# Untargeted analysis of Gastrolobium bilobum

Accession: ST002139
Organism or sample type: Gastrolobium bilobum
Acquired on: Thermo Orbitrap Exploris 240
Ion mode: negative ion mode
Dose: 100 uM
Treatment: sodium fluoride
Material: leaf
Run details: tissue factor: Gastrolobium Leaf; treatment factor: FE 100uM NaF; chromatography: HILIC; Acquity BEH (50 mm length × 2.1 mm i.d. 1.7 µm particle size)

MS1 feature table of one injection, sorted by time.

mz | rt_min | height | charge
269.0878 | 2.20 | 2.5e5 | -
305.0644 | 2.20 | 1.4e5 | -
461.1512 | 2.20 | 1.3e5 | -
405.1018 | 2.20 | 1.0e5 | -
307.0615 | 2.20 | 5.8e4 | -
387.1145 | 2.20 | 3.1e5 | 1
332.0835 | 2.20 | 2.4e5 | -
197.9631 | 2.20 | 1.3e5 | -
250.0181 | 2.20 | 7.7e4 | -
533.1725 | 2.20 | 7.3e4 | -
316.9480 | 2.20 | 6.7e4 | -
379.0838 | 2.20 | 5.9e4 | -
404.1047 | 2.20 | 2.7e5 | -
455.1018 | 2.20 | 1.2e5 | -
377.0856 | 2.20 | 1.5e5 | -
98.9068 | 2.20 | 8.4e4 | -
91.0243 | 2.20 | 6.2e4 | -
355.1248 | 2.20 | 6.2e4 | -
277.0371 | 2.20 | 5.2e4 | -
201.1357 | 2.21 | 7.9e4 | -
146.9660 | 2.21 | 2.7e5 | -
418.1202 | 2.21 | 2.2e5 | -
401.1300 | 2.21 | 1.8e5 | -
469.1175 | 2.21 | 1.4e5 | -
171.0064 | 2.21 | 8.9e4 | -
547.1876 | 2.21 | 8.3e4 | -
398.0317 | 2.21 | 7.7e4 | -
391.1014 | 2.21 | 7.4e4 | -
190.8425 | 2.21 | 6.1e4 | -
305.0126 | 2.21 | 1.8e5 | -
68.9958 | 2.21 | 9.0e4 | -
292.0053 | 2.21 | 6.5e4 | -
320.0156 | 2.22 | 5.2e4 | -
267.9529 | 2.22 | 5.9e4 | -
291.0468 | 2.22 | 5.3e4 | -
330.0444 | 2.22 | 6.5e5 | 1
158.0459 | 2.22 | 3.2e5 | -
454.1202 | 2.22 | 2.3e5 | 1
305.0490 | 2.22 | 2.1e5 | -
188.9416 | 2.22 | 1.7e5 | -
185.9474 | 2.22 | 1.0e5 | -
352.0263 | 2.22 | 9.5e4 | -
429.9690 | 2.22 | 8.4e4 | -
175.9419 | 2.22 | 8.2e4 | -
339.8382 | 2.22 | 7.9e4 | -
420.0137 | 2.22 | 6.6e4 | -
408.8810 | 2.22 | 5.7e4 | -
189.9403 | 2.22 | 5.3e4 | -
133.0142 | 2.22 | 4.1e5 | -
254.0517 | 2.22 | 3.1e5 | -
254.0154 | 2.22 | 2.9e5 | -
202.0357 | 2.22 | 2.5e5 | -
248.9218 | 2.22 | 2.0e5 | -
361.9821 | 2.22 | 1.8e5 | 1
325.0526 | 2.22 | 1.8e5 | -
362.8755 | 2.22 | 1.7e5 | 1
547.1030 | 2.22 | 1.7e5 | -
376.0498 | 2.22 | 1.5e5 | -
356.9794 | 2.22 | 1.5e5 | -
231.9468 | 2.22 | 1.2e5 | -
391.8710 | 2.22 | 1.1e5 | -
402.9848 | 2.22 | 1.1e5 | -
454.0836 | 2.22 | 9.5e4 | -
249.9421 | 2.22 | 9.5e4 | -
231.9164 | 2.22 | 9.5e4 | -
157.9313 | 2.22 | 8.3e4 | -
227.0561 | 2.22 | 7.5e4 | -
360.0337 | 2.22 | 7.3e4 | -
143.9520 | 2.22 | 6.5e4 | -
426.0464 | 2.22 | 6.4e4 | -
233.9297 | 2.23 | 3.4e5 | -
347.0345 | 2.23 | 1.1e5 | -
218.0669 | 2.23 | 8.9e4 | -
470.9725 | 2.23 | 5.8e4 | -
221.9027 | 2.23 | 5.3e4 | -
346.0180 | 2.23 | 5.3e4 | -
186.9341 | 2.23 | 9.3e4 | -
237.8711 | 2.23 | 5.4e4 | -
406.1203 | 2.23 | 3.9e5 | 1
389.1302 | 2.23 | 3.0e5 | 1
379.1013 | 2.23 | 2.5e5 | 1
457.1178 | 2.23 | 1.3e5 | -
343.1245 | 2.24 | 1.6e5 | 1
68.9958 | 2.24 | 1.1e5 | -
535.1884 | 2.24 | 8.0e4 | -
311.0055 | 2.24 | 5.6e4 | -
146.9660 | 2.24 | 4.2e5 | -
259.0435 | 2.24 | 2.7e5 | -
326.9035 | 2.24 | 1.2e5 | -
258.9159 | 2.24 | 1.2e5 | -
180.9730 | 2.24 | 9.9e4 | -
327.0309 | 2.24 | 6.4e4 | -
276.0337 | 2.24 | 5.3e5 | 1
197.9632 | 2.24 | 1.9e5 | -
248.9604 | 2.24 | 1.6e5 | -
129.9758 | 2.24 | 9.5e4 | -
394.8907 | 2.24 | 8.5e4 | -
182.9989 | 2.24 | 7.6e4 | -
405.1017 | 2.24 | 6.2e4 | -
250.0181 | 2.24 | 6.0e4 | -
260.9163 | 2.24 | 5.9e4 | -
352.0497 | 2.25 | 8.8e4 | -
335.0597 | 2.25 | 4.3e5 | 1
306.0766 | 2.25 | 2.8e5 | -
331.9842 | 2.25 | 1.0e5 | -
68.9959 | 2.25 | 1.0e5 | -
231.9468 | 2.25 | 8.1e4 | -
459.1355 | 2.25 | 8.1e4 | -
535.1510 | 2.25 | 7.7e4 | -
557.1335 | 2.25 | 5.7e4 | -
226.9964 | 2.25 | 2.6e5 | -
330.0678 | 2.25 | 2.1e5 | -
383.1196 | 2.25 | 1.7e5 | -
248.9219 | 2.25 | 1.6e5 | -
403.0471 | 2.25 | 1.1e5 | -
366.9970 | 2.25 | 1.0e5 | -
236.0048 | 2.25 | 6.4e4 | -
404.1047 | 2.25 | 1.9e5 | -
365.0491 | 2.25 | 1.6e5 | -
387.0314 | 2.25 | 7.7e4 | -
89.0244 | 2.26 | 5.1e5 | -
377.0858 | 2.26 | 8.2e4 | -
91.0004 | 2.26 | 3.4e5 | -
387.1146 | 2.26 | 1.5e5 | -
227.0573 | 2.26 | 7.1e4 | -
418.1203 | 2.26 | 1.8e5 | -
401.1304 | 2.26 | 1.6e5 | -
187.1201 | 2.26 | 1.1e5 | -
391.1014 | 2.26 | 9.6e4 | -
469.1177 | 2.26 | 7.6e4 | -
96.9696 | 2.27 | 6.2e5 | -
89.0244 | 2.27 | 4.9e5 | -
68.9960 | 2.27 | 1.1e5 | -
264.8820 | 2.27 | 7.3e4 | -
164.9570 | 2.27 | 2.0e5 | -
254.9264 | 2.27 | 7.7e4 | -
93.0079 | 2.27 | 4.6e5 | -
254.0518 | 2.27 | 4.6e5 | -
305.0490 | 2.27 | 2.0e5 | -
383.1197 | 2.27 | 1.6e5 | -
248.9218 | 2.27 | 1.6e5 | -
284.9158 | 2.27 | 1.2e5 | -
355.0456 | 2.27 | 7.7e4 | -
336.8875 | 2.28 | 1.5e5 | -
175.9418 | 2.28 | 9.9e4 | -
305.8851 | 2.28 | 8.7e4 | -
155.8742 | 2.28 | 6.4e4 | -
388.8759 | 2.28 | 6.4e4 | -
456.8460 | 2.28 | 5.6e4 | -
233.9299 | 2.28 | 5.7e5 | -
390.8704 | 2.28 | 4.9e5 | -
188.9415 | 2.28 | 2.5e5 | 1
331.9841 | 2.28 | 2.4e5 | -
186.9342 | 2.28 | 1.1e5 | -
203.9367 | 2.28 | 9.8e4 | -
227.0553 | 2.28 | 8.8e4 | -
111.0088 | 2.28 | 6.0e4 | -
230.0071 | 2.28 | 4.4e5 | -
196.8946 | 2.28 | 2.7e5 | -
360.0339 | 2.28 | 1.6e5 | -
182.9970 | 2.28 | 1.4e5 | -
180.9813 | 2.28 | 1.3e5 | -
209.0303 | 2.28 | 1.1e5 | -
251.9891 | 2.28 | 9.7e4 | -
138.8602 | 2.28 | 8.5e4 | -
349.9663 | 2.28 | 7.9e4 | -
277.0329 | 2.28 | 7.3e4 | -
247.0224 | 2.28 | 5.9e4 | -
263.0174 | 2.28 | 2.7e5 | -
142.9751 | 2.28 | 2.2e5 | -
335.8746 | 2.28 | 2.0e5 | -
510.8594 | 2.28 | 1.6e5 | -
532.8413 | 2.28 | 1.1e5 | -
68.0016 | 2.28 | 1.0e5 | -
608.8356 | 2.28 | 5.9e4 | -
542.7963 | 2.28 | 5.8e4 | -
412.8824 | 2.29 | 5.2e5 | -
314.9054 | 2.29 | 4.7e5 | -
200.9863 | 2.29 | 9.2e4 | -
78.9592 | 2.29 | 8.9e4 | -
307.0435 | 2.29 | 8.8e4 | -
488.8768 | 2.29 | 7.4e4 | -
387.0100 | 2.29 | 6.5e4 | -
272.9582 | 2.29 | 5.2e4 | -
288.9967 | 2.29 | 3.1e5 | -
230.9913 | 2.29 | 1.9e5 | -
283.9031 | 2.29 | 1.3e5 | -
289.8692 | 2.29 | 1.2e5 | -
290.0364 | 2.29 | 1.1e5 | -
196.9508 | 2.29 | 9.0e4 | -
630.8181 | 2.29 | 7.2e4 | -
196.0544 | 2.29 | 5.8e4 | -
390.9004 | 2.29 | 4.2e5 | -
136.8631 | 2.29 | 3.9e5 | -
260.9593 | 2.29 | 2.8e5 | -
159.9653 | 2.29 | 2.2e5 | -
173.0091 | 2.29 | 1.4e5 | -
238.8977 | 2.29 | 1.4e5 | -
307.0071 | 2.29 | 1.1e5 | -
150.9707 | 2.29 | 1.1e5 | -
